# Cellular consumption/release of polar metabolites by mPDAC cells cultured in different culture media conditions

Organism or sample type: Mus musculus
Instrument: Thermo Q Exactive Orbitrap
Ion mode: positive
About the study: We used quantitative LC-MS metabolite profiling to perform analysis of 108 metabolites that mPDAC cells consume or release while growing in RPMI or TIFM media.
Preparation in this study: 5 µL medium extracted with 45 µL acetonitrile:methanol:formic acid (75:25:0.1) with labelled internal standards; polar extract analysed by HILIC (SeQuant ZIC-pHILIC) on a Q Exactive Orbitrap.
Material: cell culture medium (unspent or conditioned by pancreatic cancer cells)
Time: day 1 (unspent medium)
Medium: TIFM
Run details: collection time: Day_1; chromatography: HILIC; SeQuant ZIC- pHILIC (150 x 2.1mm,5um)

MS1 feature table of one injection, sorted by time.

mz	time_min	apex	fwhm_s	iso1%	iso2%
85.199	10.88	1.4e5	10	-	-
74.233	10.88	1.2e5	15	-	-
74.215	10.88	1.0e5	15	-	-
104.079	10.90	6.5e5	9	-	-
212.087	10.90	5.5e5	13	-	-
198.085	10.90	1.8e5	10	-	-
216.327	10.90	1.7e5	31	-	-
159.435	10.90	1.6e5	10	-	-
308.092	10.90	1.3e5	21	-	-
90.458	10.90	1.2e5	15	-	-
74.238	10.90	1.2e5	21	-	-
104.130	10.92	4.3e5	5	-	-
271.362	10.92	2.3e5	15	-	-
209.178	10.92	1.9e5	17	-	-
105.042	10.94	9.3e5	17	-	-
104.122	10.94	7.3e5	15	-	-
104.080	10.94	5.7e5	8	-	-
104.136	10.94	5.3e5	11	-	-
261.122	10.94	3.6e5	20	-	-
104.063	10.94	2.5e5	23	-	-
74.060	10.94	2.2e5	21	-	-
152.945	10.94	1.3e5	13	-	-
469.814	10.96	1.3e5	14	-	-
541.366	10.96	9.5e4	12	-	-
130.087	10.98	2.1e5	15	-	-
265.126	11.00	2.4e5	15	-	-
128.954	11.00	2.2e5	12	-	-
123.041	11.00	1.9e5	34	-	-
76.076	11.00	1.8e5	90	-	-
100.112	11.02	9.3e5	26	-	-
310.152	11.02	5.1e5	11	-	-
263.014	11.02	4.5e5	11	-	-
240.128	11.02	3.3e5	11	-	-
271.028	11.02	2.8e5	10	-	-
139.018	11.02	2.0e5	17	-	-
146.044	11.02	1.6e5	16	-	-
180.088	11.02	1.2e5	14	-	-
283.123	11.04	3.0e5	30	-	-
377.146	11.04	2.5e5	24	-	-
314.215	11.04	1.8e5	8	-	-
271.182	11.04	1.7e5	13	-	-
128.071	11.04	1.5e5	59	-	-
160.097	11.04	1.3e5	59	-	-
228.129	11.04	1.3e5	12	-	-
110.072	11.04	1.2e5	10	-	-
87.603	11.04	6.8e4	5	-	-
185.991	11.06	2.6e5	10	-	-
159.498	11.06	2.3e5	26	-	-
265.101	11.06	2.2e5	8	-	-
271.135	11.06	2.0e5	21	-	-
302.148	11.06	1.6e5	11	-	-
143.082	11.06	1.4e5	12	-	-
141.079	11.06	9.9e4	12	-	-
155.082	11.06	8.9e4	10	-	-
115.063	11.06	8.0e4	13	-	-
288.177	11.08	7.0e5	10	-	-
164.009	11.08	5.9e5	14	-	-
104.116	11.08	4.5e5	5	-	-
266.110	11.08	4.5e5	19	-	-
231.027	11.08	3.3e5	17	-	-
240.168	11.08	2.9e5	7	-	-
251.042	11.08	1.7e5	10	-	-
299.196	11.08	1.3e5	6	-	-
335.043	11.08	1.2e5	10	-	-
132.066	11.08	1.1e5	7	-	-
250.888	11.08	1.1e5	8	-	-
159.556	11.08	1.0e5	14	-	-
88.783	11.08	6.1e4	11	-	-
216.329	11.08	5.6e4	14	-	-
305.028	11.10	4.0e5	10	-	-
315.159	11.10	1.6e5	8	-	-
424.032	11.10	1.5e5	7	-	-
356.372	11.10	1.2e5	18	-	-
327.010	11.10	1.1e5	7	-	-
350.415	11.10	1.1e5	10	-	-
513.066	11.10	9.1e4	10	-	-
287.193	11.10	8.6e4	6	-	-
137.083	11.10	8.2e4	10	-	-
271.381	11.10	8.0e4	7	-	-
96.145	11.10	6.9e4	10	-	-
262.052	11.12	8.2e5	7	-	-
205.035	11.12	2.6e5	16	-	-
235.093	11.12	2.4e5	11	-	-
343.013	11.12	1.5e5	6	-	-
394.028	11.12	1.4e5	11	-	-
446.048	11.12	1.3e5	7	-	-
172.098	11.12	1.2e5	22	-	-
186.078	11.12	1.1e5	10	-	-
136.043	11.12	1.1e5	8	-	-
349.213	11.12	9.6e4	10	-	-
123.056	11.12	9.5e4	12	-	-
248.043	11.12	8.8e4	7	-	-
174.088	11.12	8.1e4	30	-	-
526.433	11.12	5.4e4	10	-	-
283.046	11.14	9.2e5	11	-	-
220.004	11.14	5.6e5	7	-	-
243.120	11.14	3.6e5	10	-	-
306.132	11.14	2.2e5	8	-	-
424.066	11.14	2.2e5	8	-	-
353.115	11.14	2.1e5	7	-	-
212.106	11.14	1.5e5	12	-	-
349.055	11.14	1.5e5	16	-	-
213.094	11.14	7.1e4	13	-	-
156.139	11.14	6.7e4	28	-	-
192.273	11.14	5.7e4	10	-	-
162.563	11.14	4.0e4	11	-	-
139.098	11.16	5.9e5	31	-	-
163.098	11.16	2.8e5	25	-	-
140.082	11.16	1.9e5	25	-	-
100.076	11.16	5.2e4	32	-	-
164.137	11.16	4.9e4	25	-	-
372.046	11.18	2.3e5	14	-	-
212.087	11.18	1.5e5	6	-	-
214.100	11.18	1.2e5	16	-	-
132.066	11.18	1.0e5	10	-	-
422.979	11.18	9.4e4	8	-	-
136.097	11.18	8.1e4	11	-	-
479.923	11.18	7.1e4	7	-	-
199.108	11.18	7.1e4	24	-	-
388.343	11.18	5.1e4	16	-	-
92.482	11.18	4.5e4	16	-	-
248.054	11.20	4.6e5	17	-	-
253.009	11.20	2.5e5	18	-	-
299.971	11.20	1.5e5	7	-	-
132.072	11.20	1.0e5	10	-	-
401.919	11.20	9.4e4	7	-	-
161.097	11.20	8.8e4	40	-	-
553.856	11.20	7.3e4	6	-	-
250.989	11.20	6.9e4	31	-	-
499.897	11.20	6.6e4	7	-	-
359.963	11.20	5.8e4	7	-	-
419.316	11.20	5.6e4	8	-	-
231.124	11.20	4.9e4	12	-	-
159.558	11.20	4.0e4	7	-	-
213.016	11.22	1.5e5	11	-	-
379.937	11.22	1.2e5	11	-	-
252.145	11.22	6.9e4	14	-	-
215.103	11.22	4.1e4	7	-	-
324.060	11.24	3.7e5	12	10	-
371.151	11.24	5.0e4	19	-	-
341.048	11.24	4.7e4	12	-	-
459.904	11.26	1.9e5	11	-	-
424.006	11.26	8.0e4	16	-	-
481.886	11.26	7.0e4	8	-	-
557.881	11.26	5.3e4	7	-	-
203.007	11.26	4.8e4	16	-	-
181.134	11.26	4.0e4	17	-	-
177.128	11.26	3.8e4	47	-	-
433.888	11.28	2.0e5	11	-	-
531.865	11.28	9.9e4	11	-	-
414.898	11.28	5.2e4	11	-	-
82.048	11.28	4.3e4	14	-	-
209.154	11.28	3.7e4	7	-	-
416.861	11.30	2.3e5	10	-	-
336.895	11.30	2.3e5	12	-	-
414.885	11.30	7.5e4	22	-	-
416.216	11.30	5.5e4	19	-	-
536.821	11.30	5.1e4	8	-	-
438.843	11.32	2.3e5	11	-	-
132.072	11.32	9.3e4	31	-	-
629.841	11.32	7.3e4	10	-	-
647.459	11.32	5.2e4	29	-	-
145.986	11.32	5.1e4	131	-	-
229.095	11.32	4.8e4	18	-	-
142.123	11.32	4.8e4	31	-	-
557.861	11.32	4.1e4	11	-	-
436.880	11.34	4.9e4	23	-	-
676.752	11.34	4.5e4	12	-	-
540.835	11.34	4.3e4	11	-	-
245.150	11.34	4.2e4	133	-	-
460.825	11.34	4.0e4	10	-	-
122.097	11.34	3.9e4	10	-	-
353.921	11.36	1.3e5	16	-	-
252.081	11.36	9.4e4	13	-	-
174.186	11.36	4.2e4	17	-	-
358.877	11.38	1.6e5	16	-	-
232.095	11.38	5.9e4	11	-	-
218.125	11.38	5.5e4	13	-	-
246.171	11.38	4.3e4	20	-	-
409.173	11.38	4.1e4	12	-	-
154.123	11.38	3.8e4	14	-	-
151.087	11.38	3.7e4	42	-	-
278.064	11.40	3.2e5	20	-	-
256.929	11.40	4.2e4	17	-	-
338.903	11.42	6.7e4	25	-	-
228.233	11.42	4.2e4	101	-	-
553.849	11.44	3.7e4	8	-	-
174.113	11.46	5.1e5	18	19	-
243.027	11.48	3.5e5	18	-	-
278.911	11.48	4.1e4	22	-	-
261.038	11.50	4.5e5	13	7	-
283.020	11.50	3.5e5	16	8	-
478.836	11.50	1.1e5	24	-	-
380.859	11.50	7.9e4	28	-	-
424.040	11.50	5.8e4	10	-	-
309.016	11.50	4.8e4	10	-	-
259.114	11.50	3.9e4	31	-	-
225.017	11.50	3.9e4	16	-	-
212.106	11.52	1.1e5	39	-	-
212.129	11.52	7.8e4	23	-	-
219.006	11.52	7.7e4	13	-	-
313.030	11.52	7.1e4	8	-	-
273.038	11.52	6.5e4	11	-	-
265.127	11.52	5.0e4	14	-	-
300.193	11.52	4.8e4	19	-	-
246.207	11.52	3.7e4	104	-	-
350.327	11.52	3.7e4	22	-	-
198.098	11.54	2.1e5	16	-	-
308.075	11.54	6.8e4	11	-	-
159.500	11.54	5.5e4	22	-	-
386.993	11.54	5.0e4	11	-	-
212.082	11.54	4.3e4	14	-	-
272.126	11.56	2.8e5	11	-	-
240.926	11.56	1.2e5	35	-	-
185.069	11.56	1.1e5	13	-	-
318.301	11.56	5.0e4	35	-	-
402.979	11.56	4.1e4	14	-	-
258.182	11.56	4.1e4	60	-	-
244.080	11.58	5.2e5	17	9	-
203.053	11.58	4.4e5	17	12	-
360.885	11.58	4.2e4	22	-	-
673.299	11.60	5.7e4	22	78	-
335.010	11.60	3.7e4	8	-	-
81.045	11.62	7.0e5	14	5	-
159.497	11.62	5.9e4	29	-	-
222.118	11.62	5.3e4	16	-	-
141.066	11.62	3.8e4	12	-	-
140.156	11.64	2.9e5	24	-	-
257.108	11.64	7.6e4	13	-	-
255.131	11.64	6.2e4	18	-	-
340.885	11.64	4.4e4	16	-	-
114.062	11.64	4.0e4	29	-	-
134.118	11.66	8.6e5	23	6	-
398.870	11.66	3.8e4	18	-	-
262.908	11.70	1.4e5	23	-	-
599.141	11.70	7.2e4	13	-	-
158.101	11.70	6.8e4	59	-	-
349.213	11.72	6.3e4	25	-	-
404.866	11.72	4.2e4	13	-	-
183.975	11.74	1.1e5	27	-	-
584.090	11.74	1.1e5	13	-	-
300.892	11.74	8.3e4	23	-	-
484.118	11.76	1.2e5	21	23	-
215.103	11.76	4.8e4	33	-	-
132.082	11.76	4.4e4	21	-	-
142.949	11.78	2.7e5	31	-	-
183.172	11.78	1.0e5	15	-	-
271.135	11.78	4.4e4	10	-	-
114.071	11.78	4.2e4	7	-	-
197.087	11.78	4.1e4	7	-	-
301.164	11.80	2.9e5	12	-	-
318.126	11.80	8.1e4	36	-	-
114.063	11.80	4.8e4	8	-	-
291.131	11.82	2.1e5	11	10	-
331.155	11.82	7.8e4	13	-	-
386.048	11.82	4.4e4	6	-	-
380.895	11.82	4.3e4	18	-	-
424.030	11.82	4.2e4	6	-	-
398.070	11.82	4.1e4	13	-	-
198.124	11.82	3.8e4	15	-	-
364.066	11.84	2.1e5	13	-	-
353.137	11.84	3.7e4	15	-	-
114.071	11.86	5.0e4	33	-	-
608.239	11.88	1.5e5	13	-	-
262.051	11.90	1.5e5	37	-	-
138.067	11.90	5.0e4	31	-	-
424.010	11.90	4.2e4	8	-	-
152.057	11.90	4.1e4	27	-	-
203.151	11.92	1.9e5	19	-	-
136.043	11.92	1.5e5	85	-	-
298.053	11.92	1.1e5	12	-	-
434.240	11.92	7.5e4	15	-	-
161.097	11.92	6.9e4	15	-	-
139.051	11.92	6.9e4	202	-	-
337.173	11.92	6.8e4	29	-	-
216.186	11.92	5.7e4	17	-	-
256.176	11.92	3.9e4	23	-	-
449.078	11.94	5.9e5	16	17	9
177.051	11.94	1.6e5	11	-	-
199.033	11.94	1.4e5	15	-	-
315.159	11.94	1.2e5	10	-	-
471.061	11.94	7.9e4	17	-	-
637.999	11.94	4.8e4	13	-	-
302.064	11.94	4.7e4	12	-	-
638.184	11.94	4.7e4	10	-	-
168.066	11.94	4.1e4	50	-	-
140.011	11.94	4.0e4	13	-	-
212.124	11.94	4.0e4	10	-	-
212.065	11.94	3.8e4	12	-	-
662.503	11.94	3.7e4	29	-	-
283.020	11.96	9.0e5	16	8	-
261.038	11.96	5.2e5	13	7	-
225.017	11.96	3.8e5	13	-	-
388.159	11.96	1.1e5	11	-	-
521.069	11.96	1.1e5	10	-	-
360.997	11.96	9.5e4	16	-	-
402.979	11.96	9.4e4	15	-	-
266.043	11.96	8.5e4	6	-	-
284.054	11.96	7.0e4	11	-	-
709.108	11.96	6.5e4	10	-	-
339.015	11.96	4.6e4	16	-	-
204.027	11.96	4.4e4	10	-	-
173.129	11.96	4.3e4	57	-	-
250.192	11.96	4.2e4	61	-	-
168.069	11.96	3.9e4	19	-	-
375.123	11.96	3.8e4	22	-	-
98.985	11.96	3.7e4	8	-	-
211.178	11.98	3.8e5	17	-	-
243.027	11.98	2.3e5	13	-	-
127.039	11.98	1.5e5	13	-	-
207.006	11.98	1.4e5	13	-	-
305.002	11.98	1.4e5	17	-	-
687.126	11.98	1.2e5	8	-	-
543.051	11.98	8.4e4	11	-	-
187.001	11.98	5.5e4	17	-	-
182.082	11.98	4.9e4	51	-	-
298.994	11.98	4.6e4	11	-	-
115.064	12.00	8.8e4	79	-	-
112.087	12.00	8.4e4	63	-	-
122.027	12.00	3.8e4	45	-	-
287.137	12.02	1.9e5	12	-	-
299.148	12.02	4.2e4	30	-	-
132.072	12.02	4.1e4	17	-	-
339.056	12.02	4.1e4	27	-	-
370.075	12.05	6.3e4	13	-	-
196.081	12.05	4.3e4	51	-	-
277.104	12.07	7.4e5	12	13	-
216.688	12.07	2.7e5	18	-	-
300.180	12.07	2.2e5	13	-	-
231.146	12.07	5.0e4	23	-	-
637.986	12.07	4.0e4	11	-	-
105.074	12.13	3.2e5	79	-	-
476.190	12.13	1.6e5	24	26	-
107.100	12.13	3.8e4	21	-	-
315.199	12.15	2.9e5	15	-	-
251.097	12.15	6.9e4	36	-	-
424.035	12.15	4.5e4	8	-	-
380.895	12.17	4.4e4	21	-	-
157.081	12.19	1.9e5	65	-	-
164.931	12.19	1.4e5	40	-	-
272.118	12.19	7.1e4	11	-	-
261.953	12.19	4.0e4	23	-	-
242.908	12.19	3.8e4	32	-	-
302.148	12.21	9.3e4	39	-	-
400.888	12.23	5.8e4	34	-	-
114.062	12.23	5.4e4	18	-	-
157.074	12.23	4.7e4	69	-	-
360.324	12.23	3.9e4	30	-	-
162.097	12.25	9.5e5	64	-	-
105.043	12.25	9.0e5	42	-	-
115.070	12.25	3.0e5	82	-	-
424.006	12.25	6.5e4	7	-	-
405.201	12.25	4.8e4	58	-	-
106.075	12.25	4.3e4	59	-	-
300.893	12.25	3.8e4	18	-	-
223.955	12.25	3.8e4	16	-	-
265.199	12.25	3.7e4	24	-	-
128.954	12.27	2.6e5	39	-	-
220.926	12.27	9.0e4	21	-	-
402.877	12.27	4.5e4	33	-	-
114.071	12.29	5.4e4	32	-	-
300.133	12.31	2.7e5	17	-	-
318.143	12.31	8.6e4	15	-	-
290.099	12.31	5.6e4	17	-	-
228.129	12.35	1.1e5	57	-	-
637.984	12.35	4.6e4	16	-	-
173.093	12.35	4.4e4	43	-	-
136.049	12.37	8.2e4	41	-	-
137.083	12.37	6.1e4	42	-	-
110.072	12.37	4.6e4	69	-	-
167.082	12.37	4.0e4	24	-	-
632.224	12.41	1.9e5	11	-	-
372.191	12.41	1.8e5	12	-	-
308.082	12.41	7.5e4	8	-	-
159.497	12.41	5.9e4	58	-	-
106.046	12.41	4.5e4	50	-	-
234.078	12.43	9.0e5	15	9	6
635.143	12.43	4.3e5	15	30	11
157.170	12.43	4.0e5	67	12	-
315.159	12.43	1.4e5	15	-	-
212.085	12.43	1.2e5	19	-	-
655.210	12.43	1.2e5	12	-	-
212.954	12.43	6.5e4	10	-	-
335.159	12.43	5.2e4	38	-	-
114.062	12.43	5.2e4	22	-	-
275.104	12.43	4.9e4	12	-	-
679.105	12.43	3.8e4	12	-	-
307.084	12.45	9.7e5	11	25	-
377.147	12.45	6.3e5	13	-	-
287.137	12.45	4.1e5	13	-	-
317.118	12.45	2.5e5	11	-	-
657.125	12.45	1.0e5	15	34	-
250.052	12.45	8.4e4	15	-	-
484.118	12.45	5.6e4	11	-	-
376.143	12.45	5.5e4	11	-	-
100.087	12.45	4.6e4	99	-	-
168.069	12.45	4.4e4	47	-	-
181.140	12.45	4.3e4	39	-	-
70.358	12.45	4.1e4	11	-	-
262.125	12.47	6.9e4	40	-	-
